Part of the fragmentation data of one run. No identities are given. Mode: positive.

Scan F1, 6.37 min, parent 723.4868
292.903 -> 2; 439.198 -> 4; 495.264 -> 5; 551.333 -> 13; 552.330 -> 3; 607.390 -> 11; 608.406 -> 5; 663.452 -> 27; 664.456 -> 16; 665.453 -> 2; 685.370 -> 3; 685.438 -> 100; 686.436 -> 29; 687.463 -> 4; 703.439 -> 2

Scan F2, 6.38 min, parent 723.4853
233.141 -> 2; 327.085 -> 2; 383.134 -> 4; 439.199 -> 8; 495.266 -> 8; 496.267 -> 2; 551.329 -> 20; 552.338 -> 8; 553.344 -> 2; 607.392 -> 17; 608.404 -> 6; 609.389 -> 3; 663.457 -> 49; 664.459 -> 15; 665.469 -> 4; 675.282 -> 2; 685.342 -> 8; 685.435 -> 100; 686.436 -> 52; 687.439 -> 8; 720.659 -> 2

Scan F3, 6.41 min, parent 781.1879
112.060 -> 3; 284.828 -> 4; 297.092 -> 7; 299.057 -> 3; 355.069 -> 10; 356.070 -> 5; 357.068 -> 8; 359.028 -> 4; 372.106 -> 8; 374.094 -> 3; 430.096 -> 3; 431.073 -> 3; 439.197 -> 3; 446.113 -> 4; 447.117 -> 8; 504.134 -> 3; 577.435 -> 3; 723.991 -> 3; 777.557 -> 3; 779.206 -> 3; 779.499 -> 6; 781.186 -> 100

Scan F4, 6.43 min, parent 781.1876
124.085 -> 1; 167.051 -> 2; 223.065 -> 3; 239.089 -> 1; 281.054 -> 2; 297.084 -> 1; 299.070 -> 2; 301.067 -> 2; 355.066 -> 3; 356.070 -> 5; 357.069 -> 8; 361.024 -> 2; 371.101 -> 4; 372.100 -> 6; 373.104 -> 3; 374.100 -> 2; 429.094 -> 2; 430.087 -> 2; 445.122 -> 4; 446.126 -> 2; 447.118 -> 3; 781.188 -> 100

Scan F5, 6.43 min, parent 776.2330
223.066 -> 21; 225.043 -> 12; 267.999 -> 12; 281.052 -> 13; 282.053 -> 10; 285.009 -> 13; 297.082 -> 17; 298.088 -> 11; 299.061 -> 43; 300.063 -> 13; 341.014 -> 11; 355.068 -> 100; 356.066 -> 32; 357.065 -> 21; 359.026 -> 17; 371.101 -> 89; 372.101 -> 31; 373.095 -> 21; 429.088 -> 19; 431.086 -> 13; 445.122 -> 26; 503.099 -> 19

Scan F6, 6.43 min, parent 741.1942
167.057 -> 13; 225.041 -> 24; 239.091 -> 15; 240.098 -> 14; 241.093 -> 13; 281.050 -> 39; 285.010 -> 16; 299.062 -> 100; 300.063 -> 45; 301.063 -> 36; 355.064 -> 19; 357.064 -> 13; 359.025 -> 41; 360.028 -> 17; 369.118 -> 13; 415.048 -> 19; 416.048 -> 15; 429.086 -> 40; 430.091 -> 32; 503.108 -> 34; 505.102 -> 25; 685.423 -> 28

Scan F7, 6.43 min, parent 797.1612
119.953 -> 9; 138.100 -> 11; 171.100 -> 10; 178.060 -> 12; 184.889 -> 9; 187.911 -> 10; 190.896 -> 9; 228.866 -> 10; 258.818 -> 9; 339.173 -> 12; 343.989 -> 10; 434.913 -> 9; 457.814 -> 11; 480.851 -> 9; 503.125 -> 9; 522.541 -> 9; 633.482 -> 11; 635.235 -> 9; 635.591 -> 12; 685.441 -> 26; 754.007 -> 10; 797.164 -> 100

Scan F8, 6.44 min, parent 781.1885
223.067 -> 5; 224.063 -> 2; 225.059 -> 2; 281.051 -> 2; 285.008 -> 2; 297.085 -> 2; 299.068 -> 2; 300.060 -> 3; 301.057 -> 2; 355.071 -> 9; 356.072 -> 4; 357.074 -> 3; 361.027 -> 2; 371.100 -> 5; 372.101 -> 7; 373.096 -> 6; 429.083 -> 4; 445.123 -> 3; 446.119 -> 4; 447.113 -> 2; 504.114 -> 2; 781.188 -> 100

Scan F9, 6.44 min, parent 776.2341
223.064 -> 23; 239.092 -> 18; 267.001 -> 12; 281.054 -> 15; 297.082 -> 27; 299.059 -> 58; 300.067 -> 12; 341.014 -> 20; 355.072 -> 63; 356.070 -> 40; 357.071 -> 22; 359.028 -> 19; 360.028 -> 13; 371.102 -> 100; 372.103 -> 43; 373.108 -> 13; 429.098 -> 31; 430.087 -> 16; 445.120 -> 54; 446.124 -> 15; 447.117 -> 15; 504.111 -> 13

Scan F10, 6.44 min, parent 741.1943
148.067 -> 11; 225.056 -> 14; 239.096 -> 21; 240.099 -> 11; 268.957 -> 11; 281.053 -> 38; 283.050 -> 18; 299.060 -> 100; 300.079 -> 21; 301.052 -> 19; 341.013 -> 16; 343.021 -> 12; 355.073 -> 19; 358.064 -> 12; 359.026 -> 33; 361.024 -> 23; 415.025 -> 27; 429.090 -> 41; 430.086 -> 25; 503.110 -> 40; 504.108 -> 30; 685.438 -> 29

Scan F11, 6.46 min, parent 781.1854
167.054 -> 5; 221.085 -> 7; 223.060 -> 4; 225.042 -> 5; 281.063 -> 5; 283.052 -> 5; 299.085 -> 4; 300.059 -> 4; 342.017 -> 5; 355.068 -> 7; 356.065 -> 8; 357.064 -> 10; 371.101 -> 8; 372.100 -> 5; 373.097 -> 7; 374.095 -> 5; 445.123 -> 9; 447.118 -> 7; 607.390 -> 5; 613.279 -> 4; 779.531 -> 4; 781.188 -> 100

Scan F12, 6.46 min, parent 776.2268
139.067 -> 16; 189.045 -> 15; 223.064 -> 17; 281.053 -> 22; 283.051 -> 17; 299.058 -> 30; 312.829 -> 17; 341.017 -> 37; 355.072 -> 100; 357.063 -> 32; 359.025 -> 27; 371.101 -> 67; 372.097 -> 40; 373.104 -> 16; 429.092 -> 16; 441.042 -> 18; 445.113 -> 16; 446.122 -> 19; 447.122 -> 17; 503.109 -> 27; 519.138 -> 20; 610.875 -> 20

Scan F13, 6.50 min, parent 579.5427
80.947 -> 14; 82.946 -> 7; 162.910 -> 5; 198.864 -> 6; 223.885 -> 5; 233.909 -> 5; 256.820 -> 9; 295.271 -> 6; 299.221 -> 5; 397.751 -> 5; 447.164 -> 5; 463.399 -> 5; 535.521 -> 7; 536.518 -> 6; 563.551 -> 24; 564.551 -> 12; 576.460 -> 8; 577.296 -> 8; 577.426 -> 7; 577.480 -> 9; 577.549 -> 5; 579.548 -> 100

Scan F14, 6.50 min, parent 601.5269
80.949 -> 21; 82.946 -> 19; 107.964 -> 20; 164.982 -> 12; 181.126 -> 13; 194.994 -> 9; 228.998 -> 10; 237.108 -> 11; 311.916 -> 9; 322.967 -> 9; 328.853 -> 9; 360.769 -> 8; 378.850 -> 14; 437.183 -> 10; 438.234 -> 14; 457.711 -> 9; 465.958 -> 10; 483.394 -> 8; 563.998 -> 12; 570.164 -> 10; 598.624 -> 12; 601.535 -> 100

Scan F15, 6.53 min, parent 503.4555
171.063 -> 14; 185.888 -> 8; 198.856 -> 8; 332.836 -> 8; 337.041 -> 8; 337.927 -> 7; 342.865 -> 9; 353.247 -> 8; 354.898 -> 10; 379.217 -> 6; 387.946 -> 5; 428.233 -> 9; 441.730 -> 7; 445.789 -> 8; 450.192 -> 10; 452.047 -> 8; 474.168 -> 12; 491.815 -> 11; 501.367 -> 9; 501.435 -> 13; 503.457 -> 100

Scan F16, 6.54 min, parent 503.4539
99.042 -> 10; 160.991 -> 16; 164.014 -> 13; 165.925 -> 13; 196.864 -> 19; 217.082 -> 11; 236.959 -> 11; 242.841 -> 12; 276.975 -> 10; 279.109 -> 11; 284.293 -> 9; 309.160 -> 9; 317.010 -> 11; 323.962 -> 11; 386.938 -> 11; 443.244 -> 14; 455.441 -> 13; 471.238 -> 10; 500.141 -> 10; 501.333 -> 15; 501.371 -> 16; 503.455 -> 100

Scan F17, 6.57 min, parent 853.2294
267.005 -> 13; 287.128 -> 11; 299.077 -> 20; 346.967 -> 14; 355.080 -> 23; 356.067 -> 19; 357.074 -> 11; 371.103 -> 30; 372.101 -> 45; 373.091 -> 38; 424.719 -> 13; 429.080 -> 12; 430.075 -> 11; 446.116 -> 21; 447.128 -> 16; 467.000 -> 11; 587.977 -> 11; 618.040 -> 14; 638.678 -> 11; 718.643 -> 11; 850.276 -> 13; 853.229 -> 100

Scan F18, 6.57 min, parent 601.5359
161.131 -> 50; 179.069 -> 40; 213.011 -> 100; 241.009 -> 37; 242.032 -> 49; 254.826 -> 51; 265.078 -> 76; 265.103 -> 66; 284.811 -> 40; 305.139 -> 44; 307.923 -> 38; 308.293 -> 46; 311.975 -> 37; 363.806 -> 46; 376.873 -> 62; 406.324 -> 56; 415.893 -> 40; 425.182 -> 41; 488.771 -> 38; 585.530 -> 43; 593.194 -> 37; 598.877 -> 44

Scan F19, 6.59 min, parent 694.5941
111.047 -> 21; 136.049 -> 27; 190.042 -> 28; 191.900 -> 19; 237.106 -> 22; 237.180 -> 21; 388.911 -> 23; 396.952 -> 18; 439.319 -> 46; 459.830 -> 21; 482.972 -> 19; 547.988 -> 19; 564.739 -> 20; 635.409 -> 18; 667.220 -> 18; 668.951 -> 22; 675.597 -> 100; 676.584 -> 33; 677.271 -> 20; 677.582 -> 22; 691.533 -> 18; 692.620 -> 22

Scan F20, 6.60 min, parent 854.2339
196.864 -> 14; 204.989 -> 14; 237.131 -> 12; 339.000 -> 13; 355.084 -> 16; 362.020 -> 13; 371.096 -> 13; 371.163 -> 13; 372.103 -> 28; 373.085 -> 17; 374.095 -> 23; 375.092 -> 14; 389.811 -> 14; 421.231 -> 16; 432.096 -> 18; 446.117 -> 19; 460.716 -> 16; 679.347 -> 20; 684.844 -> 13; 804.233 -> 15; 851.069 -> 14; 854.223 -> 100

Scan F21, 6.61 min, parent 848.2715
280.020 -> 11; 282.057 -> 16; 293.148 -> 11; 341.017 -> 18; 355.072 -> 81; 356.058 -> 31; 357.068 -> 24; 359.032 -> 19; 371.103 -> 100; 373.107 -> 25; 429.089 -> 36; 430.082 -> 22; 431.086 -> 31; 442.317 -> 14; 445.051 -> 13; 445.120 -> 54; 446.124 -> 44; 447.109 -> 14; 515.816 -> 12; 744.997 -> 12; 804.397 -> 12; 840.356 -> 13

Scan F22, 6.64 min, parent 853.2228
140.070 -> 12; 216.916 -> 11; 223.065 -> 16; 282.055 -> 17; 330.738 -> 11; 343.228 -> 15; 347.270 -> 12; 357.068 -> 14; 371.102 -> 30; 372.108 -> 21; 375.107 -> 12; 381.146 -> 11; 395.012 -> 12; 425.867 -> 11; 429.088 -> 15; 430.084 -> 15; 445.116 -> 23; 447.137 -> 20; 557.534 -> 12; 575.243 -> 13; 776.811 -> 11; 853.228 -> 100

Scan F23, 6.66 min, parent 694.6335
138.903 -> 37; 178.978 -> 57; 190.906 -> 62; 227.039 -> 36; 327.842 -> 49; 353.268 -> 45; 394.306 -> 46; 395.935 -> 38; 402.741 -> 67; 438.195 -> 43; 439.314 -> 58; 500.822 -> 41; 501.862 -> 42; 530.926 -> 50; 583.480 -> 42; 603.116 -> 42; 622.021 -> 37; 646.019 -> 37; 661.416 -> 74; 675.611 -> 91; 676.602 -> 100; 677.602 -> 51

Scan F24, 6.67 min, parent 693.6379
117.957 -> 36; 175.035 -> 53; 190.900 -> 48; 194.113 -> 34; 251.018 -> 40; 252.876 -> 36; 255.239 -> 34; 299.232 -> 52; 301.007 -> 39; 343.119 -> 39; 375.665 -> 39; 416.208 -> 41; 443.885 -> 36; 469.338 -> 33; 524.775 -> 33; 526.992 -> 33; 528.300 -> 60; 662.342 -> 44; 675.617 -> 33; 676.607 -> 100; 677.611 -> 82; 692.135 -> 43

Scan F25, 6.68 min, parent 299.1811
82.945 -> 10; 90.978 -> 8; 96.920 -> 8; 184.888 -> 14; 200.093 -> 9; 219.882 -> 8; 227.104 -> 7; 233.902 -> 8; 234.000 -> 9; 257.109 -> 9; 264.979 -> 9; 270.880 -> 5; 272.917 -> 8; 282.282 -> 14; 283.192 -> 8; 296.231 -> 6; 297.246 -> 9; 299.185 -> 100

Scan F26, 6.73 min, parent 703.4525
82.943 -> 13; 223.061 -> 19; 277.765 -> 11; 298.039 -> 9; 315.851 -> 13; 338.781 -> 11; 351.165 -> 9; 376.838 -> 9; 398.832 -> 9; 431.079 -> 11; 445.125 -> 9; 480.177 -> 10; 494.743 -> 9; 499.693 -> 9; 527.343 -> 10; 587.561 -> 12; 592.146 -> 14; 637.970 -> 11; 644.027 -> 15; 700.985 -> 10; 701.458 -> 10; 703.452 -> 100

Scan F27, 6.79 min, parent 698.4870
191.904 -> 17; 204.067 -> 11; 223.863 -> 13; 225.879 -> 13; 247.951 -> 11; 267.001 -> 11; 293.885 -> 12; 326.929 -> 14; 343.136 -> 13; 357.118 -> 12; 411.725 -> 13; 434.742 -> 13; 469.139 -> 12; 566.821 -> 13; 597.014 -> 15; 628.921 -> 15; 636.441 -> 13; 657.449 -> 12; 694.623 -> 36; 695.605 -> 35; 696.510 -> 11; 698.486 -> 100

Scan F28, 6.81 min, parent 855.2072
176.025 -> 13; 244.227 -> 8; 258.953 -> 8; 283.049 -> 8; 343.048 -> 9; 351.178 -> 9; 355.071 -> 28; 359.021 -> 15; 359.062 -> 8; 367.207 -> 12; 371.102 -> 9; 373.099 -> 9; 417.043 -> 10; 431.077 -> 8; 448.799 -> 12; 574.126 -> 9; 605.999 -> 10; 615.854 -> 9; 689.606 -> 9; 767.682 -> 10; 852.566 -> 14; 855.211 -> 100

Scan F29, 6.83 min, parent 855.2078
223.056 -> 8; 243.185 -> 2; 282.056 -> 3; 299.081 -> 4; 355.064 -> 5; 356.073 -> 8; 357.072 -> 7; 358.067 -> 3; 360.030 -> 5; 371.102 -> 15; 372.109 -> 7; 373.099 -> 12; 374.093 -> 4; 430.091 -> 3; 431.104 -> 4; 445.138 -> 4; 446.120 -> 5; 521.131 -> 4; 532.384 -> 3; 580.107 -> 3; 853.234 -> 3; 855.209 -> 100

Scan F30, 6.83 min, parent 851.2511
198.859 -> 11; 207.028 -> 9; 223.066 -> 19; 224.069 -> 11; 266.997 -> 14; 281.046 -> 16; 299.053 -> 12; 300.061 -> 18; 341.015 -> 15; 355.069 -> 61; 356.078 -> 47; 357.070 -> 35; 359.026 -> 22; 361.025 -> 11; 371.103 -> 100; 372.100 -> 26; 373.095 -> 17; 392.934 -> 10; 415.042 -> 11; 429.097 -> 21; 430.086 -> 27; 445.122 -> 53

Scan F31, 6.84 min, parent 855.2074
223.064 -> 2; 225.061 -> 2; 281.048 -> 4; 299.072 -> 2; 300.065 -> 3; 301.053 -> 3; 355.069 -> 7; 356.073 -> 5; 357.067 -> 5; 358.067 -> 3; 371.100 -> 10; 372.106 -> 5; 373.074 -> 2; 373.101 -> 3; 374.088 -> 3; 445.118 -> 6; 446.118 -> 6; 448.118 -> 3; 450.683 -> 2; 505.148 -> 2; 568.890 -> 2; 855.210 -> 100

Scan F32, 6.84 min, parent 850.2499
223.059 -> 17; 225.060 -> 12; 281.050 -> 30; 282.053 -> 18; 285.007 -> 37; 297.072 -> 20; 298.076 -> 11; 299.059 -> 48; 341.021 -> 17; 355.070 -> 100; 356.072 -> 24; 357.064 -> 20; 359.021 -> 23; 371.100 -> 68; 372.101 -> 59; 373.098 -> 42; 429.084 -> 37; 445.119 -> 24; 446.119 -> 19; 446.146 -> 14; 504.096 -> 12; 850.252 -> 13

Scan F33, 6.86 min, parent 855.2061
233.913 -> 3; 239.100 -> 5; 281.042 -> 7; 282.047 -> 3; 285.838 -> 4; 297.078 -> 4; 299.061 -> 7; 300.062 -> 4; 341.025 -> 5; 355.067 -> 10; 356.062 -> 4; 357.069 -> 11; 358.072 -> 4; 371.104 -> 13; 372.101 -> 10; 373.103 -> 6; 429.094 -> 6; 446.111 -> 5; 447.115 -> 7; 521.653 -> 4; 852.727 -> 4; 855.208 -> 100

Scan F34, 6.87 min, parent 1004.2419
216.935 -> 22; 260.819 -> 18; 284.816 -> 24; 287.012 -> 25; 355.066 -> 32; 356.077 -> 22; 359.068 -> 23; 371.106 -> 79; 373.106 -> 22; 386.096 -> 35; 479.719 -> 20; 558.755 -> 22; 632.754 -> 25; 634.658 -> 22; 653.824 -> 24; 668.683 -> 25; 668.753 -> 20; 719.641 -> 32; 737.626 -> 19; 956.752 -> 19; 965.839 -> 26; 1004.243 -> 100

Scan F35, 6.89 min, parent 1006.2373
299.059 -> 13; 358.168 -> 10; 359.855 -> 10; 372.098 -> 9; 374.089 -> 9; 439.147 -> 12; 503.062 -> 11; 510.857 -> 10; 528.199 -> 9; 579.004 -> 11; 601.990 -> 9; 613.261 -> 9; 648.622 -> 9; 664.534 -> 10; 818.763 -> 11; 841.456 -> 9; 859.163 -> 9; 880.690 -> 9; 1003.241 -> 86; 1004.098 -> 11; 1004.237 -> 100; 1006.246 -> 33

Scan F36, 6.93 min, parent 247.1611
80.947 -> 9; 124.087 -> 100; 125.089 -> 11; 129.988 -> 6; 165.115 -> 7; 166.117 -> 5; 182.981 -> 5; 189.110 -> 4; 191.088 -> 4; 202.211 -> 5; 203.909 -> 8; 206.137 -> 13; 207.138 -> 3; 217.887 -> 3; 219.927 -> 6; 240.874 -> 4

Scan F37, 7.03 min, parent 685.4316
200.856 -> 10; 226.955 -> 8; 342.821 -> 8; 399.046 -> 7; 412.695 -> 9; 415.007 -> 6; 424.196 -> 7; 450.961 -> 7; 454.334 -> 6; 496.247 -> 9; 512.932 -> 11; 535.791 -> 9; 566.793 -> 8; 581.664 -> 10; 584.951 -> 7; 626.340 -> 7; 647.012 -> 8; 649.239 -> 7; 660.989 -> 9; 682.354 -> 6; 683.670 -> 10; 685.431 -> 100

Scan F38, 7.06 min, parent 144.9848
98.988 -> 9; 103.951 -> 6; 116.949 -> 7; 116.967 -> 8; 117.943 -> 7; 117.959 -> 5; 118.963 -> 4; 121.965 -> 100; 123.972 -> 5; 131.964 -> 16

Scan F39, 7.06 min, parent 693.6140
183.001 -> 6; 245.855 -> 5; 266.833 -> 9; 288.253 -> 6; 291.817 -> 6; 296.872 -> 10; 317.092 -> 6; 331.917 -> 6; 340.770 -> 6; 343.992 -> 6; 478.824 -> 9; 486.874 -> 6; 490.811 -> 6; 528.931 -> 6; 550.987 -> 6; 639.447 -> 6; 661.412 -> 7; 663.975 -> 6; 675.592 -> 14; 676.594 -> 10; 677.619 -> 9; 693.613 -> 100

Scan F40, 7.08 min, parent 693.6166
80.947 -> 8; 204.054 -> 7; 208.894 -> 8; 213.992 -> 7; 223.129 -> 7; 309.167 -> 7; 338.904 -> 6; 365.960 -> 6; 398.954 -> 9; 411.136 -> 8; 425.303 -> 7; 448.978 -> 7; 500.831 -> 6; 527.031 -> 6; 565.011 -> 6; 599.299 -> 6; 619.190 -> 6; 660.415 -> 10; 675.598 -> 20; 676.607 -> 6; 677.610 -> 16; 693.613 -> 100

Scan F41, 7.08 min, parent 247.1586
80.930 -> 4; 80.948 -> 10; 124.086 -> 100; 125.091 -> 10; 125.857 -> 4; 129.941 -> 4; 148.089 -> 7; 181.984 -> 6; 187.990 -> 5; 188.924 -> 4; 189.112 -> 6; 196.864 -> 5; 205.881 -> 6; 205.912 -> 5; 231.142 -> 4; 237.891 -> 5

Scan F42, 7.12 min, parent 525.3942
80.949 -> 23; 96.922 -> 11; 155.066 -> 12; 190.982 -> 11; 196.856 -> 12; 226.903 -> 13; 236.003 -> 11; 267.134 -> 17; 267.272 -> 12; 274.180 -> 11; 284.269 -> 11; 358.047 -> 10; 400.003 -> 14; 483.964 -> 10; 487.482 -> 12; 498.731 -> 17; 505.321 -> 12; 522.599 -> 67; 523.425 -> 12; 523.495 -> 15; 523.599 -> 28; 525.393 -> 100

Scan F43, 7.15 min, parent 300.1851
80.949 -> 46; 162.908 -> 21; 184.889 -> 35; 218.868 -> 43; 255.128 -> 35; 258.119 -> 29; 286.036 -> 41; 298.343 -> 22; 300.187 -> 100

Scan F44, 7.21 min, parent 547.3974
113.131 -> 48; 167.027 -> 40; 216.922 -> 80; 244.130 -> 44; 256.824 -> 36; 269.149 -> 37; 272.011 -> 40; 298.348 -> 37; 305.136 -> 100; 306.152 -> 42; 313.931 -> 39; 340.868 -> 45; 359.214 -> 48; 368.953 -> 44; 378.963 -> 44; 388.791 -> 44; 393.848 -> 38; 408.124 -> 46; 419.130 -> 38; 481.218 -> 39; 526.294 -> 38; 543.379 -> 40

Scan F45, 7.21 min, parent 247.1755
80.950 -> 4; 107.056 -> 4; 124.086 -> 100; 125.090 -> 14; 165.114 -> 18; 177.013 -> 5; 189.011 -> 6; 189.114 -> 5; 204.104 -> 6; 206.141 -> 6; 229.116 -> 5; 230.886 -> 6

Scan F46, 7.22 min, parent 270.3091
82.945 -> 58; 101.057 -> 78; 124.111 -> 64; 158.182 -> 58; 187.225 -> 86; 211.133 -> 61; 238.145 -> 100

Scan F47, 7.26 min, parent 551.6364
80.946 -> 7; 90.979 -> 11; 107.964 -> 6; 142.934 -> 19; 170.962 -> 6; 197.928 -> 9; 198.865 -> 11; 206.895 -> 9; 208.885 -> 6; 218.104 -> 6; 252.975 -> 7; 258.820 -> 6; 298.345 -> 9; 299.350 -> 7; 300.798 -> 11; 384.173 -> 10; 444.914 -> 7; 447.911 -> 7; 483.002 -> 7; 531.541 -> 8; 549.635 -> 7; 551.634 -> 100

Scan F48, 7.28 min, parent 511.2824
80.947 -> 14; 142.938 -> 100; 149.024 -> 10; 156.993 -> 12; 165.914 -> 10; 175.035 -> 11; 187.988 -> 12; 202.855 -> 10; 256.816 -> 11; 264.901 -> 12; 284.982 -> 13; 319.066 -> 13; 342.857 -> 10; 442.118 -> 13; 445.247 -> 14; 446.983 -> 11; 485.805 -> 11; 492.195 -> 14; 508.209 -> 11; 508.513 -> 10; 509.257 -> 21; 509.333 -> 10

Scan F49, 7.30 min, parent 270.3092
80.951 -> 100; 85.101 -> 83; 186.220 -> 50; 187.225 -> 66; 197.026 -> 53

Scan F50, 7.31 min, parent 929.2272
137.064 -> 42; 213.008 -> 34; 216.833 -> 32; 256.832 -> 38; 283.105 -> 44; 293.865 -> 36; 294.945 -> 34; 318.996 -> 39; 341.008 -> 38; 342.102 -> 42; 355.073 -> 59; 371.129 -> 36; 382.900 -> 40; 429.035 -> 54; 483.831 -> 33; 550.996 -> 34; 566.760 -> 53; 611.737 -> 36; 702.871 -> 35; 868.930 -> 33; 927.689 -> 38; 929.226 -> 100

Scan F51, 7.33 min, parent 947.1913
175.008 -> 10; 184.971 -> 11; 254.824 -> 12; 278.870 -> 9; 311.152 -> 10; 325.824 -> 9; 326.864 -> 9; 329.245 -> 9; 337.957 -> 9; 385.183 -> 9; 429.114 -> 10; 441.021 -> 9; 449.281 -> 11; 517.291 -> 10; 538.815 -> 10; 541.737 -> 9; 542.129 -> 21; 543.828 -> 13; 544.970 -> 15; 808.989 -> 10; 945.200 -> 100; 947.201 -> 90

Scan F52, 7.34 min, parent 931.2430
173.032 -> 15; 228.921 -> 12; 244.829 -> 11; 251.996 -> 11; 265.134 -> 12; 280.052 -> 11; 284.054 -> 14; 301.205 -> 12; 352.883 -> 11; 356.070 -> 17; 357.066 -> 9; 551.258 -> 15; 603.681 -> 11; 609.283 -> 11; 701.768 -> 10; 744.692 -> 13; 764.656 -> 11; 777.658 -> 11; 824.939 -> 11; 842.116 -> 14; 908.308 -> 15; 929.215 -> 100

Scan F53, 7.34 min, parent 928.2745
140.068 -> 36; 207.031 -> 30; 225.049 -> 30; 266.997 -> 52; 333.900 -> 32; 355.069 -> 100; 356.064 -> 36; 359.025 -> 91; 359.370 -> 36; 371.100 -> 100; 385.194 -> 36; 390.837 -> 34; 429.101 -> 42; 446.127 -> 34; 499.384 -> 35; 533.050 -> 32; 576.899 -> 49; 710.921 -> 35; 711.661 -> 38; 802.921 -> 31; 852.540 -> 32; 880.600 -> 32

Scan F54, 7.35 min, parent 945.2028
208.891 -> 63; 228.035 -> 61; 270.806 -> 67; 315.816 -> 57; 345.071 -> 63; 345.998 -> 65; 388.929 -> 100; 391.881 -> 69; 392.816 -> 73; 496.216 -> 61; 586.763 -> 63; 633.566 -> 65; 648.124 -> 71; 664.958 -> 57; 713.706 -> 71; 724.092 -> 65; 732.899 -> 67; 795.772 -> 57; 824.982 -> 98; 829.791 -> 59; 923.079 -> 80; 927.699 -> 88

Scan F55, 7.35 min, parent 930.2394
135.137 -> 9; 158.027 -> 10; 165.993 -> 10; 223.066 -> 17; 229.955 -> 9; 233.907 -> 9; 266.997 -> 19; 299.058 -> 9; 333.158 -> 9; 371.106 -> 25; 420.873 -> 9; 420.932 -> 12; 429.093 -> 17; 457.916 -> 9; 484.726 -> 11; 712.580 -> 9; 725.771 -> 9; 797.826 -> 14; 890.748 -> 10; 928.157 -> 10; 928.259 -> 11; 930.239 -> 100

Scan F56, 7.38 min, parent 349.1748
80.946 -> 66; 82.937 -> 61; 107.973 -> 100; 121.087 -> 48; 128.865 -> 57; 133.982 -> 57; 179.101 -> 36; 197.092 -> 59; 220.925 -> 91; 235.906 -> 52; 243.924 -> 55; 303.194 -> 71; 330.060 -> 91

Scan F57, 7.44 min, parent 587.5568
127.142 -> 10; 140.070 -> 8; 158.964 -> 8; 200.856 -> 7; 217.921 -> 8; 242.042 -> 9; 252.981 -> 7; 271.146 -> 10; 289.907 -> 9; 297.292 -> 8; 317.280 -> 10; 318.892 -> 11; 386.872 -> 12; 394.880 -> 7; 397.855 -> 10; 398.833 -> 17; 516.789 -> 12; 539.998 -> 9; 546.118 -> 8; 560.929 -> 8; 585.439 -> 30; 587.549 -> 100

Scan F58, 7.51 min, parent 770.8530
150.127 -> 6; 158.965 -> 15; 226.949 -> 100; 227.963 -> 6; 282.890 -> 11; 291.906 -> 16; 362.889 -> 8; 362.928 -> 9; 362.951 -> 9; 415.102 -> 6; 427.872 -> 7; 429.867 -> 6; 430.916 -> 16; 441.252 -> 9; 498.906 -> 31; 556.843 -> 6; 566.888 -> 14; 702.865 -> 9; 703.790 -> 7; 707.098 -> 10; 732.909 -> 6; 751.634 -> 7

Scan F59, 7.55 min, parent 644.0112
134.962 -> 8; 176.978 -> 7; 214.919 -> 9; 258.790 -> 9; 283.089 -> 9; 286.862 -> 9; 333.718 -> 7; 337.954 -> 7; 338.975 -> 8; 344.806 -> 7; 356.826 -> 7; 386.070 -> 11; 401.756 -> 8; 464.877 -> 9; 472.714 -> 6; 477.763 -> 7; 500.801 -> 8; 503.862 -> 9; 594.286 -> 8; 602.279 -> 8; 621.999 -> 9; 644.013 -> 100

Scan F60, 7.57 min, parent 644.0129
201.032 -> 10; 214.916 -> 11; 232.928 -> 11; 291.346 -> 8; 314.159 -> 8; 349.859 -> 8; 355.042 -> 6; 367.868 -> 7; 432.861 -> 7; 457.123 -> 8; 482.822 -> 6; 505.766 -> 8; 518.630 -> 7; 528.381 -> 8; 571.786 -> 7; 577.661 -> 13; 594.752 -> 10; 595.902 -> 7; 610.326 -> 11; 622.711 -> 6; 636.858 -> 9; 644.010 -> 100

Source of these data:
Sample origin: Homo sapiens
Instrument: maXis
Preparation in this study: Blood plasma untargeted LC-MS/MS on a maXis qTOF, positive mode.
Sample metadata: method: LC-MS/MS positive mode maXis; material: blood plasma; treatment: probe drugs (omeprazole, dextromethorphan, caffeine, midazolam); clinical group: before antibiotics; time: 360 min after dosing
Project: INN - Drug Metabolism Blood
